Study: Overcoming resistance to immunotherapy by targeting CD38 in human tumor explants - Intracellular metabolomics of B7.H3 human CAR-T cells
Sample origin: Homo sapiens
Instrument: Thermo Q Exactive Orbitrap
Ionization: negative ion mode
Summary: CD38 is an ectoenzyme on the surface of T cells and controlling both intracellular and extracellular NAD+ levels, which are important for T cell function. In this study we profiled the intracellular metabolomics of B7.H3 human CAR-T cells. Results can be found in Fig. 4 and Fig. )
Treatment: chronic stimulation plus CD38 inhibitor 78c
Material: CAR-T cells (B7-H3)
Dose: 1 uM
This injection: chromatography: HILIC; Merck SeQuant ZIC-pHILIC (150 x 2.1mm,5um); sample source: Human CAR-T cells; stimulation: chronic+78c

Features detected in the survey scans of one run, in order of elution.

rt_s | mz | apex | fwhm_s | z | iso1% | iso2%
1092 | 562.798 | 6.3e5 | 9 | 1 | 12 | -
1092 | 734.735 | 5.9e5 | 7 | 1 | 27 | -
1092 | 567.801 | 5.7e5 | 8 | - | - | -
1092 | 681.755 | 4.1e5 | 6 | - | - | -
1092 | 701.750 | 3.6e5 | 7 | - | - | -
1092 | 787.719 | 3.4e5 | 7 | 1 | 33 | -
1092 | 807.715 | 2.3e5 | 7 | - | - | -
1092 | 966.663 | 1.9e5 | 6 | - | - | -
1093 | 648.767 | 3.7e5 | 6 | - | - | -
1093 | 750.711 | 3.5e5 | 6 | - | - | -
1093 | 363.859 | 3.4e5 | 11 | - | - | -
1093 | 689.742 | 3.0e5 | 7 | - | - | -
1093 | 856.676 | 2.8e5 | 8 | - | - | -
1093 | 636.758 | 2.7e5 | 5 | - | - | -
1093 | 595.784 | 2.6e5 | 6 | - | - | -
1093 | 383.855 | 2.5e5 | 9 | - | - | -
1093 | 656.754 | 2.5e5 | 8 | - | - | -
1093 | 754.734 | 2.5e5 | 6 | - | - | -
1093 | 709.737 | 2.4e5 | 7 | - | - | -
1093 | 603.771 | 2.2e5 | 5 | - | - | -
1093 | 328.887 | 2.2e5 | 11 | - | - | -
1093 | 962.640 | 2.1e5 | 7 | - | - | -
1093 | 575.788 | 2.1e5 | 6 | - | - | -
1093 | 795.705 | 1.9e5 | 5 | - | - | -
1093 | 762.720 | 1.7e5 | 6 | - | - | -
1094 | 742.723 | 2.4e5 | 6 | - | - | -
1094 | 697.728 | 2.3e5 | 7 | - | - | -
1094 | 583.775 | 2.2e5 | 6 | - | - | -
1094 | 664.741 | 1.8e5 | 6 | - | - | -
1095 | 288.895 | 2.8e5 | 13 | - | - | -
1095 | 87.045 | 2.0e5 | 20 | - | - | -
1095 | 100.989 | 1.7e5 | 9 | - | - | -
1096 | 200.941 | 1.3e6 | 15 | - | - | -
1096 | 644.745 | 4.8e5 | 9 | 1 | 21 | -
1096 | 578.772 | 3.6e5 | 9 | - | - | -
1096 | 672.728 | 2.6e5 | 7 | - | - | -
1096 | 222.923 | 2.5e5 | 14 | - | - | -
1096 | 705.715 | 2.5e5 | 5 | - | - | -
1096 | 872.650 | 2.3e5 | 8 | - | - | -
1096 | 619.746 | 2.1e5 | 7 | - | - | -
1096 | 652.733 | 2.0e5 | 6 | - | - | -
1096 | 591.762 | 2.0e5 | 7 | - | - | -
1096 | 611.759 | 1.9e5 | 6 | - | - | -
1096 | 391.842 | 1.9e5 | 7 | - | - | -
1098 | 432.815 | 1.5e6 | 12 | 1 | 10 | 11
1098 | 366.844 | 1.5e6 | 14 | - | - | -
1098 | 472.808 | 7.7e5 | 12 | - | - | -
1098 | 156.952 | 7.2e5 | 17 | - | - | -
1098 | 538.779 | 5.1e5 | 12 | - | - | -
1098 | 554.754 | 4.4e5 | 11 | - | - | -
1098 | 180.932 | 3.7e5 | 16 | - | - | -
1098 | 660.719 | 3.6e5 | 8 | - | - | -
1098 | 424.828 | 3.6e5 | 9 | 1 | 30 | -
1098 | 594.746 | 2.3e5 | 9 | - | - | -
1098 | 766.685 | 2.2e5 | 7 | - | - | -
1098 | 371.846 | 2.1e5 | 6 | 1 | 26 | -
1099 | 488.781 | 4.8e5 | 18 | 1 | 9 | 31
1099 | 676.694 | 2.3e5 | 12 | - | - | -
1100 | 448.789 | 1.1e6 | 18 | 1 | 8 | 20
1100 | 382.818 | 1.0e6 | 20 | 1 | 5 | -
1100 | 570.728 | 3.2e5 | 17 | - | - | -
1100 | 141.973 | 2.4e5 | 19 | - | - | -
1100 | 440.802 | 2.3e5 | 8 | 1 | 45 | -
1100 | 368.841 | 2.1e5 | 15 | - | - | -
1100 | 97.984 | 1.7e5 | 19 | - | - | -
1101 | 304.869 | 1.9e5 | 18 | - | - | -
1102 | 400.867 | 1.3e6 | 5 | - | - | -
1102 | 72.970 | 9.6e5 | 17 | - | - | -
1102 | 198.905 | 7.8e5 | 14 | - | - | -
1102 | 94.993 | 6.6e5 | 22 | - | - | -
1102 | 194.908 | 6.2e5 | 12 | - | - | -
1102 | 166.054 | 4.7e5 | 34 | - | - | -
1102 | 154.915 | 3.4e5 | 14 | - | - | -
1102 | 123.902 | 1.8e5 | 22 | - | - | -
1103 | 236.861 | 1.3e6 | 13 | 1 | 3 | 21
1103 | 276.853 | 1.1e6 | 16 | - | - | -
1103 | 384.815 | 2.4e5 | 19 | - | - | -
1103 | 216.915 | 2.0e5 | 14 | - | - | -
1103 | 320.843 | 1.9e5 | 14 | - | - | -
1105 | 342.825 | 1.3e6 | 18 | 1 | 4 | 20
1105 | 398.791 | 5.4e5 | 14 | - | - | -
1105 | 504.755 | 3.4e5 | 17 | - | - | -
1105 | 480.737 | 2.8e5 | 12 | - | - | -
1105 | 278.851 | 2.6e5 | 16 | - | - | -
1105 | 466.761 | 2.0e5 | 13 | - | - | -
1105 | 414.765 | 1.7e5 | 11 | - | - | -
1105 | 520.729 | 1.7e5 | 14 | - | - | -
1106 | 464.763 | 6.3e5 | 17 | - | - | -
1106 | 358.799 | 4.9e5 | 13 | - | - | -
1106 | 586.702 | 2.3e5 | 13 | - | - | -
1106 | 292.827 | 1.9e5 | 13 | - | - | -
1108 | 268.924 | 6.1e5 | 5 | - | - | -
1108 | 334.896 | 5.4e5 | 5 | - | - | -
1108 | 400.867 | 2.8e5 | 5 | - | - | -
1109 | 156.908 | 3.6e5 | 59 | - | - | -
1117 | 206.949 | 4.6e5 | 5 | - | - | -
1117 | 83.025 | 2.9e5 | 5 | - | - | -
1117 | 355.872 | 1.7e5 | 12 | - | - | -
1119 | 94.993 | 7.4e5 | 8 | - | - | -
1122 | 334.896 | 9.8e5 | 22 | - | - | -
1122 | 400.868 | 8.7e5 | 15 | - | - | -
1122 | 268.924 | 6.1e5 | 44 | - | - | -
1122 | 440.860 | 3.6e5 | 5 | - | - | -
1122 | 456.834 | 2.5e5 | 17 | - | - | -
1122 | 506.831 | 2.2e5 | 5 | - | - | -
1122 | 408.854 | 1.9e5 | 8 | - | - | -
1122 | 522.805 | 1.7e5 | 12 | - | - | -
1122 | 628.771 | 1.7e5 | 5 | - | - | -
1128 | 94.993 | 7.2e5 | 11 | - | - | -
1130 | 83.025 | 3.1e5 | 5 | - | - | -
1137 | 122.967 | 7.7e5 | 6 | - | - | -
1137 | 347.885 | 2.0e5 | 5 | - | - | -
1137 | 312.914 | 1.9e5 | 42 | - | - | -
1157 | 96.977 | 4.3e5 | 32 | - | - | -
1165 | 83.025 | 2.5e5 | 5 | - | - | -
1192 | 83.025 | 2.2e5 | 5 | - | - | -
1196 | 120.972 | 3.4e5 | 36 | - | - | -
